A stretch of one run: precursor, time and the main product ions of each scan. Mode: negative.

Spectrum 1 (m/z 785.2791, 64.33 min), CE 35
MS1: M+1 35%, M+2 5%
[257.0689, 10];[291.1495, 8];[309.1313, 9];[327.2229, 6];[345.2230, 5];[360.9890, 5];[379.1469, 34];[413.2849, 5];[439.2590, 6];[447.4179, 5];[457.1971, 10];[475.2058, 7];[490.3049, 7];[491.2771, 31];[508.2235, 12];[509.3214, 58];[655.3921, 21];[733.2021, 16];[749.3033, 6];[751.2706, 12];[766.4860, 23];[767.3713, 100]

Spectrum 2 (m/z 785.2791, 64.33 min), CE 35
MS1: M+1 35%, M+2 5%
[291.1053, 17];[309.0460, 8];[327.0772, 9];[379.1712, 33];[380.2427, 15];[381.2150, 12];[457.2396, 13];[491.2482, 26];[492.2679, 20];[493.3101, 13];[509.1776, 44];[510.2292, 38];[511.3375, 23];[656.3171, 12];[657.2914, 10];[724.2678, 10];[734.2486, 12];[735.4371, 12];[752.4576, 16];[753.4518, 13];[768.3123, 90];[769.3143, 100]

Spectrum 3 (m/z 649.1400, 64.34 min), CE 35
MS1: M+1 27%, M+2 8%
[273.0361, 2];[275.0650, 3];[327.2996, 7];[351.0638, 5];[393.1829, 2];[399.2495, 7];[405.2237, 3];[418.9822, 2];[433.2921, 6];[459.6587, 3];[460.5270, 3];[463.4894, 3];[471.0517, 3];[483.2942, 3];[541.1285, 3];[543.1762, 2];[559.1390, 3];[603.4472, 16];[605.2970, 100];[629.8684, 3];[631.0721, 16];[631.9277, 3]

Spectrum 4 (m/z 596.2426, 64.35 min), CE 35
[180.0867, 7];[195.8853, 2];[212.0110, 2];[256.1919, 18];[274.1872, 54];[288.8945, 6];[321.2819, 100];[378.9406, 5];[461.3201, 11];[479.2318, 5];[514.8187, 2];[520.5240, 2];[524.1182, 5];[550.1306, 3];[552.0472, 2];[560.1471, 4];[562.3311, 3];[566.2465, 3];[568.9474, 3];[578.1982, 47];[578.9218, 6];[591.0751, 2]

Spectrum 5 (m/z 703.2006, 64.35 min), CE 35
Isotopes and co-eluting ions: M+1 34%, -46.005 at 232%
[427.3438, 11];[456.9280, 12];[523.2454, 10];[539.5496, 13];[554.8696, 18];[565.9977, 11];[603.4147, 50];[607.1317, 10];[613.1800, 35];[617.0464, 77];[640.3104, 13];[641.4371, 28];[654.5041, 24];[655.1472, 15];[656.8132, 17];[657.7968, 13];[659.3385, 21];[673.0377, 16];[681.3298, 15];[683.6269, 39];[684.7150, 65];[685.4099, 100]

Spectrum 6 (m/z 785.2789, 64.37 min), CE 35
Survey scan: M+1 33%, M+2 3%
[257.1181, 6];[275.2797, 4];[291.1304, 13];[309.0665, 9];[327.1797, 7];[378.1865, 4];[379.1922, 32];[413.3118, 5];[439.1428, 5];[447.2985, 5];[457.2719, 12];[473.1107, 6];[475.3383, 7];[491.3210, 27];[508.3228, 7];[509.1985, 51];[655.4683, 17];[733.3414, 17];[749.2670, 5];[751.3469, 13];[766.5125, 17];[767.3260, 100]

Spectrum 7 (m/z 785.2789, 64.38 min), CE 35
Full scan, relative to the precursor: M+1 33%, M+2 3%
[257.0005, 8];[291.1484, 10];[309.2025, 9];[327.1954, 7];[379.2086, 25];[380.2075, 10];[381.3179, 9];[457.1860, 12];[475.2319, 8];[491.2433, 19];[492.2395, 16];[493.2595, 10];[509.2455, 36];[510.2783, 33];[511.2740, 14];[656.3439, 12];[657.3293, 13];[734.4236, 9];[752.3414, 9];[753.3632, 7];[768.3375, 100];[769.3212, 65]

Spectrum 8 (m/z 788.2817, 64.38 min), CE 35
[257.0155, 12];[293.2895, 17];[346.2341, 9];[379.1733, 16];[380.2956, 30];[381.3194, 19];[395.1359, 11];[475.2972, 11];[491.1683, 19];[492.3262, 25];[493.4000, 13];[509.3273, 33];[510.3007, 12];[511.3054, 30];[512.2917, 17];[657.3909, 11];[658.5226, 20];[742.2557, 16];[752.2783, 16];[754.4393, 9];[769.3964, 88];[770.4371, 100]

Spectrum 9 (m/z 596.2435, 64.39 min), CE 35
[180.2238, 7];[201.1945, 2];[256.2831, 19];[274.0491, 54];[279.2034, 4];[321.3238, 100];[322.3329, 2];[327.8683, 2];[449.1561, 2];[464.3909, 2];[466.0056, 2];[481.1496, 3];[508.3823, 3];[516.0727, 3];[537.9929, 6];[549.2746, 3];[550.1777, 4];[551.6351, 2];[564.1160, 2];[575.3342, 3];[576.2915, 2];[578.3537, 18]

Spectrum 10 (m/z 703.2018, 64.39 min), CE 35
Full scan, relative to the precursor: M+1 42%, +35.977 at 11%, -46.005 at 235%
[282.9868, 17];[379.2031, 15];[429.3772, 11];[468.8222, 17];[511.4771, 15];[517.3818, 14];[520.1986, 15];[524.2430, 14];[557.1890, 17];[574.3226, 26];[605.3692, 17];[617.3031, 16];[620.3378, 11];[656.2959, 26];[657.2824, 35];[658.3806, 32];[659.3712, 86];[666.8302, 24];[676.7353, 20];[684.3851, 100];[685.2453, 57];[688.1028, 14]

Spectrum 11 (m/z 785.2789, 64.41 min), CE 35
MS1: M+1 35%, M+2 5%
[257.1792, 9];[291.1549, 14];[309.1950, 7];[327.2305, 11];[345.1977, 6];[378.2045, 7];[379.1557, 34];[387.1691, 6];[395.3853, 6];[456.4477, 6];[457.2677, 13];[475.3751, 10];[490.1589, 9];[491.2490, 34];[508.2104, 13];[509.2001, 51];[655.3853, 19];[733.2950, 21];[750.8300, 7];[751.4350, 12];[766.3967, 32];[767.4173, 100]

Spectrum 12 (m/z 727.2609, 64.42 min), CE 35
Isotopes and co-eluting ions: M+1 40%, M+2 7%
[243.1671, 13];[275.1901, 16];[329.2583, 13];[355.1437, 11];[363.1958, 11];[364.2812, 7];[373.2158, 21];[389.1771, 18];[407.2521, 100];[408.2393, 18];[433.2495, 31];[434.1268, 9];[451.2169, 61];[452.1514, 17];[639.4467, 8];[649.1434, 7];[683.3790, 44];[684.2907, 25];[692.8325, 8];[693.4855, 10];[709.2384, 30];[710.2326, 12]

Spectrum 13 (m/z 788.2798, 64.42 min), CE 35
[326.8046, 14];[380.4191, 15];[381.2147, 19];[457.3354, 13];[475.9872, 11];[477.2386, 13];[491.4988, 13];[492.3691, 20];[493.3096, 17];[494.3979, 9];[509.3693, 34];[510.3199, 33];[511.2042, 29];[512.4084, 21];[658.3209, 19];[724.4744, 10];[735.3740, 13];[750.8149, 14];[752.1170, 19];[754.4348, 9];[769.4530, 87];[770.3442, 100]

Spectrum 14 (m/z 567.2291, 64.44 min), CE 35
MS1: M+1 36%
[213.0875, 16];[235.8167, 8];[257.0729, 13];[275.1677, 14];[276.2860, 30];[291.9963, 6];[309.2115, 100];[310.0265, 34];[382.3630, 8];[396.1343, 5];[409.1461, 8];[417.0722, 13];[438.2081, 12];[471.2277, 12];[472.3223, 10];[487.5190, 6];[496.3144, 12];[505.2314, 15];[516.2045, 11];[531.2006, 21];[549.5505, 7];[550.3067, 15]

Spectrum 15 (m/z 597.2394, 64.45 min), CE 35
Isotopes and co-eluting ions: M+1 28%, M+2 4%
[181.0332, 7];[182.1424, 2];[213.0665, 8];[257.1068, 40];[258.1644, 3];[274.0358, 7];[275.1058, 100];[276.1575, 16];[287.2203, 1];[289.2525, 3];[291.2975, 2];[321.2080, 99];[322.3016, 43];[467.3787, 4];[468.3864, 2];[553.5427, 3];[554.2619, 3];[555.1314, 1];[565.6016, 4];[575.5504, 3];[579.2589, 31];[580.1995, 10]

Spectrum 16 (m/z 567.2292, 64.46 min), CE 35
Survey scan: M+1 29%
[198.9509, 2];[213.1409, 8];[257.1772, 19];[275.1102, 39];[290.0739, 4];[291.1262, 10];[309.0853, 100];[430.3724, 7];[437.3797, 6];[460.9904, 3];[471.4641, 6];[479.4285, 4];[481.6743, 5];[505.3447, 9];[520.6536, 3];[521.5105, 5];[523.2079, 7];[523.8862, 3];[528.4996, 5];[530.1288, 2];[531.1691, 10];[549.2657, 28]

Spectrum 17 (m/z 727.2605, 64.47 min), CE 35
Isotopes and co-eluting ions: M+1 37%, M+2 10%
[233.0101, 9];[243.2385, 7];[259.1427, 8];[275.2582, 18];[329.2132, 13];[355.1909, 12];[363.1917, 22];[373.2723, 17];[389.1534, 17];[407.2195, 100];[408.1921, 16];[417.3471, 7];[433.1299, 34];[451.1549, 89];[452.2446, 10];[639.4265, 16];[675.3664, 9];[683.3098, 41];[684.3691, 12];[693.4904, 14];[709.3821, 33];[710.4096, 11]

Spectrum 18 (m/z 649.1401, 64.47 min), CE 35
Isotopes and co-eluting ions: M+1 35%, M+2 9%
[274.3112, 6];[319.3123, 8];[376.2616, 12];[389.0666, 7];[391.2220, 4];[392.3669, 7];[459.2743, 8];[490.2902, 16];[495.0775, 4];[554.2307, 4];[563.7596, 3];[565.5545, 3];[595.2017, 5];[604.5282, 21];[605.6318, 26];[606.3474, 100];[612.8525, 3];[617.1149, 3];[631.0872, 4];[632.2667, 6];[633.5040, 9];[635.2762, 3]

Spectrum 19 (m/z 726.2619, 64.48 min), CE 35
[259.1438, 12];[275.1467, 15];[328.2002, 20];[354.3401, 25];[362.1533, 34];[372.3071, 20];[388.1725, 39];[406.2348, 100];[414.3156, 11];[416.1384, 11];[432.1740, 49];[450.0366, 51];[474.2321, 11];[562.4407, 12];[630.2706, 23];[638.4179, 10];[666.8739, 10];[674.2639, 23];[681.3545, 15];[682.4026, 43];[707.3138, 19];[708.2939, 42]

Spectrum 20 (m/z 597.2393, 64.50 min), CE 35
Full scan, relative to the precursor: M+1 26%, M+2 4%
[181.0624, 8];[213.1608, 4];[255.0738, 2];[257.0635, 41];[258.1504, 7];[259.1923, 2];[275.1744, 98];[276.2006, 13];[289.3121, 3];[290.8031, 3];[309.2441, 2];[313.3359, 2];[321.2144, 100];[322.2559, 29];[467.2853, 8];[468.2807, 5];[480.1592, 1];[543.6617, 2];[554.4459, 5];[566.4202, 1];[579.2021, 31];[580.3101, 15]

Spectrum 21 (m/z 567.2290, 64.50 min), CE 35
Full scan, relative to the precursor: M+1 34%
[172.9250, 2];[181.1298, 6];[213.1981, 5];[257.1631, 8];[269.2030, 2];[274.0942, 3];[275.1985, 23];[291.1027, 11];[307.1743, 7];[309.1135, 100];[335.4105, 3];[337.2896, 4];[371.1447, 3];[437.4106, 3];[444.2758, 2];[471.3884, 4];[489.2904, 7];[514.4076, 4];[523.3158, 7];[548.8469, 3];[549.4792, 8];[550.4953, 5]

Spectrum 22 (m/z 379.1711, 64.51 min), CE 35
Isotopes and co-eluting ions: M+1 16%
[181.0010, 9];[201.1017, 9];[223.0427, 4];[237.1754, 39];[249.2269, 7];[259.1617, 5];[271.3233, 7];[283.2491, 60];[289.3210, 29];[291.2921, 100];[292.9556, 4];[301.2902, 45];[310.8553, 8];[314.9221, 5];[333.1076, 18];[335.2177, 99];[341.0662, 32];[345.2296, 23];[347.3955, 5];[359.1895, 14];[361.1746, 10];[364.3718, 5]

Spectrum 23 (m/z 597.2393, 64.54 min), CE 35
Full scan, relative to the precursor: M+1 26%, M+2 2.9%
[181.0603, 5];[195.1358, 1];[213.1974, 4];[225.1209, 1];[231.0929, 1];[255.8971, 4];[257.0621, 33];[274.1729, 5];[275.0847, 63];[289.0848, 3];[291.2540, 2];[306.3209, 2];[321.2675, 100];[323.2840, 3];[363.2875, 1];[436.7479, 1];[467.3085, 7];[501.4122, 1];[521.3613, 3];[553.2518, 7];[578.6169, 2];[579.2822, 28]

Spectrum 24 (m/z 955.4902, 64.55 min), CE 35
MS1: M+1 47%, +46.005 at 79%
[437.5028, 1];[453.4488, 19];[455.4694, 12];[523.4557, 100];[537.3937, 2];[551.4504, 6];[569.5517, 3];[587.4861, 2];[595.4317, 26];[613.5674, 20];[631.3890, 2];[713.6506, 4];[731.6390, 25];[775.5865, 2];[793.5986, 8];[893.7215, 9];[937.4880, 28]

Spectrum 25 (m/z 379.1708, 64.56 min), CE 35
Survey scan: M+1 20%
[121.0746, 7];[138.8485, 4];[181.0659, 16];[208.9753, 3];[231.2080, 6];[237.2075, 29];[247.2319, 4];[249.1051, 8];[259.2237, 4];[283.1355, 91];[289.2481, 51];[291.2666, 89];[301.3024, 43];[317.1446, 5];[319.1128, 4];[333.1464, 32];[335.2858, 100];[340.9650, 6];[345.2333, 16];[351.2361, 5];[360.1878, 12];[361.2348, 4]

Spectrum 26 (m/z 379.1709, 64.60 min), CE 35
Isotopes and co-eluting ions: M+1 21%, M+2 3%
[120.9116, 2];[138.9705, 3];[181.1306, 3];[209.1717, 2];[231.0858, 2];[237.1945, 29];[247.2140, 4];[249.2968, 3];[257.0977, 3];[259.2231, 6];[275.1981, 2];[283.2160, 100];[289.3227, 21];[291.1646, 84];[301.3082, 48];[333.1677, 22];[335.2362, 81];[341.1785, 4];[343.2050, 4];[345.2636, 6];[359.1690, 2];[361.3132, 5]

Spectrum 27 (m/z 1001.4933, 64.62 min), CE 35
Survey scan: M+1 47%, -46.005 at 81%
[510.1589, 20];[610.2666, 9];[621.5247, 17];[622.2927, 67];[794.3965, 14];[853.9470, 29];[918.5452, 30];[921.7091, 17];[940.3026, 39];[958.2782, 20];[974.6268, 26];[980.0502, 10];[982.2957, 38];[984.6812, 100]

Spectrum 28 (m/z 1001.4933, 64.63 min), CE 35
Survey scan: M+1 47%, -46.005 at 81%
[384.1703, 14];[511.1490, 20];[621.0461, 6];[623.5377, 32];[680.5993, 12];[713.2587, 16];[722.3984, 70];[740.3377, 13];[745.2230, 25];[776.3893, 34];[783.3656, 6];[785.4478, 9];[847.1917, 44];[867.0074, 24];[882.4221, 15];[893.4224, 13];[941.7133, 16];[957.7461, 6];[962.3071, 30];[979.9924, 100];[980.5996, 8];[985.4646, 40]

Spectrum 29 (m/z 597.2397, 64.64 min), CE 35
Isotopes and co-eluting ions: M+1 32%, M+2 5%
[180.9883, 6];[213.1574, 5];[239.2900, 1];[256.0852, 2];[257.0490, 34];[259.1959, 2];[275.1035, 84];[315.0801, 1];[321.2100, 100];[433.2526, 4];[467.2430, 10];[487.4724, 2];[501.2191, 2];[519.3704, 2];[524.3801, 4];[553.1611, 3];[579.1953, 35]

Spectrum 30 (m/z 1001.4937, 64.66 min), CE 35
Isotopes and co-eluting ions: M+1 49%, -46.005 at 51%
[361.9303, 25];[463.0939, 17];[530.7406, 23];[660.2927, 15];[744.1030, 65];[774.2689, 100];[886.4497, 14];[940.4517, 18];[950.6920, 9];[968.3972, 60];[978.9967, 69];[979.6665, 12];[984.7600, 6]

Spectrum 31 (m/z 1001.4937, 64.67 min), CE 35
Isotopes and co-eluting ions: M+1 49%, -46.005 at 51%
[363.2689, 9];[481.3999, 20];[549.3668, 8];[645.2690, 10];[652.6377, 12];[681.5391, 9];[714.7296, 9];[722.6035, 62];[752.6801, 12];[757.5027, 10];[768.3817, 5];[775.1526, 5];[794.5697, 5];[851.8447, 12];[881.5251, 6];[925.1343, 5];[940.6564, 15];[943.4912, 5];[956.7952, 16];[980.2395, 100];[985.0439, 17];[986.6229, 5]

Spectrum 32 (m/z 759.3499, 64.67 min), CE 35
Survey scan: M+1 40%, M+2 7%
[291.8544, 20];[308.9931, 100];[331.3401, 14];[421.2175, 20];[437.4763, 15];[469.2433, 17];[499.3538, 22];[500.3281, 47];[501.4056, 35];[541.5875, 14];[577.1781, 12];[595.5289, 14];[596.9827, 23];[609.4936, 13];[633.6656, 29];[671.7072, 11];[676.7794, 26];[682.7380, 16];[697.3205, 46];[713.2419, 15];[715.1390, 15];[741.4568, 12]

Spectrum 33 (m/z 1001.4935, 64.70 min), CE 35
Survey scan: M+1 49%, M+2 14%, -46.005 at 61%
[311.2332, 12];[372.0173, 11];[375.2149, 8];[431.1642, 9];[477.1251, 7];[497.4550, 13];[500.2275, 7];[535.2048, 18];[583.4314, 16];[614.6486, 19];[698.5064, 13];[699.4219, 7];[720.4575, 15];[722.3671, 65];[757.4156, 36];[775.4241, 14];[780.6664, 15];[842.6093, 20];[958.5563, 19];[980.0221, 100];[980.6995, 18];[985.2367, 24]

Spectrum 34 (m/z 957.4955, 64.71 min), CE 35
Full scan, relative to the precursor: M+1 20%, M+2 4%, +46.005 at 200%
[453.4934, 7];[454.4731, 17];[455.5081, 9];[456.5161, 8];[523.4737, 47];[524.4882, 100];[525.5183, 22];[552.6179, 6];[570.5413, 5];[595.5170, 17];[596.3674, 30];[597.4072, 8];[613.4866, 8];[614.5307, 21];[731.7785, 7];[732.5927, 23];[733.5355, 9];[794.5169, 12];[894.5192, 7];[895.5520, 5];[938.4965, 40];[939.5427, 14]

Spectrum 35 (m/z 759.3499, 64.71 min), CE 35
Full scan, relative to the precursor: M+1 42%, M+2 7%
[274.9418, 27];[309.0482, 47];[311.0398, 67];[367.3884, 42];[387.2557, 43];[423.1957, 27];[431.2766, 42];[443.2538, 46];[499.7336, 100];[500.7784, 27];[551.2928, 66];[563.2198, 45];[583.1497, 59];[605.3069, 43];[659.4118, 51];[696.9860, 77];[712.6848, 41];[714.8506, 37];[715.4664, 63];[727.2348, 35];[729.6266, 47];[741.0832, 86]

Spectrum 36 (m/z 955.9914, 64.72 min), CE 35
[453.5207, 17];[454.5015, 3];[455.5168, 7];[481.4483, 3];[523.4674, 100];[524.5684, 12];[551.4539, 7];[552.5368, 3];[569.5841, 4];[595.3805, 24];[596.3877, 4];[613.5931, 19];[614.5147, 2];[713.4527, 3];[731.5567, 31];[732.6824, 5];[749.7160, 2];[793.6584, 15];[794.6840, 2];[893.6402, 6];[937.4907, 24];[938.5298, 3]

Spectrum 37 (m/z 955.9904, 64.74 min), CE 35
[453.4940, 21];[454.5200, 2];[456.7498, 3];[523.4465, 100];[524.4648, 15];[551.6361, 5];[552.6440, 3];[569.6057, 3];[595.4030, 35];[596.3621, 3];[613.5806, 16];[614.3762, 2];[631.3167, 2];[713.7083, 3];[731.5670, 30];[732.5717, 6];[749.6261, 2];[793.5645, 17];[794.5939, 5];[893.5687, 11];[937.5565, 26];[938.5339, 4]

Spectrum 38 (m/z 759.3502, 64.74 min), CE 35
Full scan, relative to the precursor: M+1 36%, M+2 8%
[275.1970, 35];[369.2978, 65];[405.2718, 76];[417.1008, 63];[453.4247, 48];[469.2569, 67];[481.0835, 54];[485.3098, 34];[501.3907, 39];[563.6910, 44];[579.4435, 39];[623.2877, 100];[640.5351, 40];[641.2750, 76];[677.7638, 98];[687.4086, 78];[699.6147, 49];[713.4243, 42];[715.3737, 98];[728.1772, 48];[741.0549, 70];[741.7195, 54]

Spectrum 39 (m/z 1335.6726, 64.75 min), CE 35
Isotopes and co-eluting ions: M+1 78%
[1291.4506, 100]

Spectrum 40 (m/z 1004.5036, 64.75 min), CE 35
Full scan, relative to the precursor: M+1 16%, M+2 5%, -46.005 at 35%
[442.9579, 17];[680.1610, 23];[693.4506, 14];[696.4901, 10];[708.4505, 8];[721.5237, 7];[722.5033, 74];[723.5118, 100];[746.0297, 26];[748.4775, 28];[750.5615, 15];[752.4753, 47];[766.4504, 19];[768.5229, 10];[769.2753, 12];[794.7037, 14];[910.5769, 11];[925.9670, 10];[956.1422, 10];[957.4675, 20];[981.2556, 85];[981.8630, 7]

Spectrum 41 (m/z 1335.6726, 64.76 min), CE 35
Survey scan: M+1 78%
[520.5569, 100];[637.2124, 100]

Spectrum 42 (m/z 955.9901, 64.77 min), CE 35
[439.5397, 2];[453.4737, 23];[455.5341, 8];[523.4639, 100];[524.4571, 11];[537.6852, 3];[551.4913, 8];[569.6160, 5];[595.3502, 32];[596.3978, 5];[613.4466, 22];[614.6043, 3];[631.5670, 5];[713.4407, 2];[731.5383, 27];[732.6597, 4];[749.5515, 2];[793.4940, 13];[794.5391, 2];[893.5616, 11];[937.4802, 29];[938.4866, 6]

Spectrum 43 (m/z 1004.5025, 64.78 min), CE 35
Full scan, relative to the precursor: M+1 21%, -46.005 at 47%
[506.3820, 32];[633.3528, 18];[653.4687, 51];[666.3835, 14];[680.5900, 100];[710.5649, 29];[722.5116, 98];[723.7284, 65];[740.4990, 29];[746.4124, 55];[750.5168, 16];[751.5238, 21];[766.3026, 14];[776.4598, 24];[778.2533, 52];[789.6429, 84];[915.0590, 15];[942.2124, 23];[955.6346, 32];[956.2380, 25];[980.9990, 77];[986.1947, 31]

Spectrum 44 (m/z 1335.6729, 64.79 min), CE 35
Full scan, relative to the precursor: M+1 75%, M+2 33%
[956.1985, 100]

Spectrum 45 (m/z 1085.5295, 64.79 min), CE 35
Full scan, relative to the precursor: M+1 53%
[343.2706, 6];[447.2885, 5];[491.3025, 25];[509.4298, 16];[591.3253, 17];[681.4133, 19];[750.3248, 5];[751.4397, 4];[785.0934, 18];[791.3246, 32];[807.1227, 11];[825.2648, 100];[843.2727, 80];[983.5996, 6];[1041.3154, 33];[1047.1469, 12];[1051.4990, 25];[1067.5295, 14]

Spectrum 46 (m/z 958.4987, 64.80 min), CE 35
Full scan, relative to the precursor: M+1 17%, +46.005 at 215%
[453.4639, 12];[454.4675, 16];[455.5154, 19];[456.4941, 9];[523.5081, 49];[524.5009, 75];[525.4871, 100];[526.5264, 16];[595.2847, 9];[596.3347, 21];[597.3801, 35];[613.4544, 8];[614.5471, 15];[615.4747, 26];[731.6357, 6];[732.5311, 12];[733.5659, 34];[794.7143, 7];[795.5822, 14];[895.5034, 17];[939.4922, 60];[940.5708, 15]

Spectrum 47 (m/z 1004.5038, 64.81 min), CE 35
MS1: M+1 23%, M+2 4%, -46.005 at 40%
[372.3525, 8];[631.4655, 8];[680.5373, 9];[681.4362, 10];[684.4816, 6];[722.5515, 100];[723.6360, 7];[730.5115, 12];[736.6168, 6];[741.1976, 8];[746.2297, 8];[750.4339, 9];[752.0285, 6];[768.3978, 14];[776.6403, 13];[803.9675, 7];[834.0867, 6];[912.0978, 6];[956.4617, 11];[969.7263, 25];[980.9559, 19];[981.5732, 26]

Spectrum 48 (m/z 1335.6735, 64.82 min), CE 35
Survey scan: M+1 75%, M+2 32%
[964.6455, 100];[1159.1270, 69];[1163.4135, 16]

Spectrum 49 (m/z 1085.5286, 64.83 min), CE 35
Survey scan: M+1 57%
[456.9733, 20];[491.2281, 14];[508.2448, 12];[511.5045, 10];[526.3712, 6];[591.2950, 7];[733.4795, 40];[747.3906, 20];[751.3875, 7];[791.6574, 9];[806.9271, 6];[808.2855, 16];[809.5555, 17];[825.3073, 73];[843.3610, 100];[956.0095, 35];[971.5656, 10];[983.3931, 14];[1023.7925, 32];[1029.7632, 39];[1041.6818, 9];[1051.3817, 11]

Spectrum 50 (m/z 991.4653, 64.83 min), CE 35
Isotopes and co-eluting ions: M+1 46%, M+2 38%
[341.1073, 8];[417.3682, 10];[577.1692, 14];[717.7008, 8];[725.3825, 28];[770.7157, 7];[789.0383, 75];[805.2609, 19];[809.1027, 21];[811.3669, 23];[829.3645, 22];[836.4327, 14];[843.4050, 37];[862.2373, 16];[867.4091, 14];[911.3927, 100];[929.2555, 25];[955.4048, 43];[956.5950, 16];[960.0043, 30];[968.0754, 57];[973.4766, 35]

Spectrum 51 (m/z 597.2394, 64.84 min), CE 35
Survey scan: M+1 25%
[181.0328, 4];[213.1812, 2];[235.2717, 2];[256.1678, 1];[257.1406, 11];[274.2288, 6];[275.1065, 45];[289.1105, 3];[291.2114, 2];[309.1214, 2];[321.2180, 100];[322.4002, 3];[361.1940, 1];[449.2994, 1];[467.3469, 3];[493.3209, 1];[553.3008, 3];[565.3146, 2];[576.5809, 2];[578.6451, 4];[579.4053, 13]

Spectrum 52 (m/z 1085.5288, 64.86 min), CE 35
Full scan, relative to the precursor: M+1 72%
[491.2238, 7];[591.3672, 20];[733.5657, 2];[825.3551, 9];[841.9595, 4];[843.2341, 100];[855.3247, 12];[860.4745, 2];[879.4873, 3];[909.3943, 5];[946.9543, 2];[1013.0927, 3];[1023.6472, 4];[1041.3788, 33];[1064.3430, 2];[1067.8206, 5]

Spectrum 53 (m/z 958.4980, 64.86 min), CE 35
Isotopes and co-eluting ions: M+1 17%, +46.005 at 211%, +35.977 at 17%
[454.5305, 17];[455.5292, 22];[523.4188, 37];[524.4601, 100];[525.4902, 91];[526.6059, 45];[595.2731, 12];[596.2886, 30];[597.3459, 23];[598.4390, 17];[614.5782, 18];[615.5005, 20];[616.5246, 11];[732.7294, 18];[733.6776, 23];[734.6817, 24];[795.6079, 12];[796.5155, 13];[895.5198, 10];[896.5806, 24];[939.3936, 32];[940.5272, 58]

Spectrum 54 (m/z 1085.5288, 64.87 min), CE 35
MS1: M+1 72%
[546.2440, 50];[567.2589, 16];[661.2860, 35];[669.3466, 13];[679.4805, 16];[733.2645, 12];[825.4766, 91];[826.3403, 12];[843.2209, 100];[844.2024, 91];[924.4927, 88];[932.2030, 11];[948.1250, 10];[950.1615, 16];[1018.8184, 7];[1042.3633, 21];[1068.3691, 36]

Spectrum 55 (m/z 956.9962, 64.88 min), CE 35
[453.4008, 13];[454.4781, 17];[456.5432, 7];[523.4719, 51];[524.4694, 100];[525.5372, 8];[552.5054, 8];[588.4407, 3];[595.4317, 15];[596.3765, 32];[613.4879, 8];[614.4709, 19];[615.2075, 3];[714.6299, 6];[731.4457, 9];[732.5854, 30];[733.6367, 3];[750.3231, 4];[793.4874, 3];[794.5400, 8];[894.5894, 14];[938.4374, 42]

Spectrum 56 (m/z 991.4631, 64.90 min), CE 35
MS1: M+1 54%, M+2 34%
[345.0228, 29];[471.3833, 13];[473.1867, 42];[525.3855, 29];[597.4493, 39];[605.1003, 90];[662.9825, 43];[801.4926, 34];[890.2897, 83];[917.6669, 76];[929.4583, 88];[944.9115, 100];[955.5109, 9];[973.0154, 76]

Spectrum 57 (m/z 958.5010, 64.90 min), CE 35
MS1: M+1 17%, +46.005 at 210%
[453.4843, 19];[454.5074, 15];[455.5194, 12];[456.5179, 22];[523.4197, 44];[524.5403, 100];[525.4818, 84];[526.5622, 45];[596.3492, 24];[597.3920, 33];[598.4582, 15];[614.5479, 21];[615.6470, 22];[616.6287, 20];[733.6478, 26];[734.6634, 41];[795.5687, 10];[796.6032, 9];[896.6403, 19];[938.9891, 10];[939.7187, 35];[940.5693, 42]

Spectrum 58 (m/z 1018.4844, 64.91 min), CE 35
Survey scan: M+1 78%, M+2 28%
[348.2948, 41];[601.6564, 70];[840.7155, 41];[929.6815, 20];[955.5206, 76];[974.2200, 44];[996.0594, 48];[997.1228, 100]

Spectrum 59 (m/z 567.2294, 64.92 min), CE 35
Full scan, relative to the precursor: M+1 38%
[173.2032, 2];[178.8717, 2];[181.0192, 4];[213.2724, 2];[257.1584, 23];[275.2104, 39];[289.0896, 3];[291.2101, 5];[307.1025, 15];[309.1824, 100];[329.2929, 2];[333.1462, 2];[377.4022, 2];[419.1086, 4];[431.4777, 2];[470.4840, 3];[505.3220, 4];[520.7673, 2];[522.3856, 6];[523.4883, 32];[547.3132, 3];[549.3915, 11]

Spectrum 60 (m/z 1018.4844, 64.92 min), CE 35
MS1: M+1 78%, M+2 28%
[381.2310, 19];[743.3146, 69];[768.2001, 91];[857.7799, 100];[903.7264, 16];[957.2495, 60];[975.2397, 14];[977.6423, 11];[981.1423, 25];[995.8772, 27];[999.9633, 35];[1001.1152, 60]

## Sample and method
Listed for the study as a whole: Petroselinum crispum, blank sample
Acquired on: LTQ-FT (Thermo Fisher Scientific)
This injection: tissue: root; treatment: cultivation shelf grown, 15N labeled; organism: Petroselinum crispum; cultivar: Paramount
Project: LC-MS analysis of parsley
Accession: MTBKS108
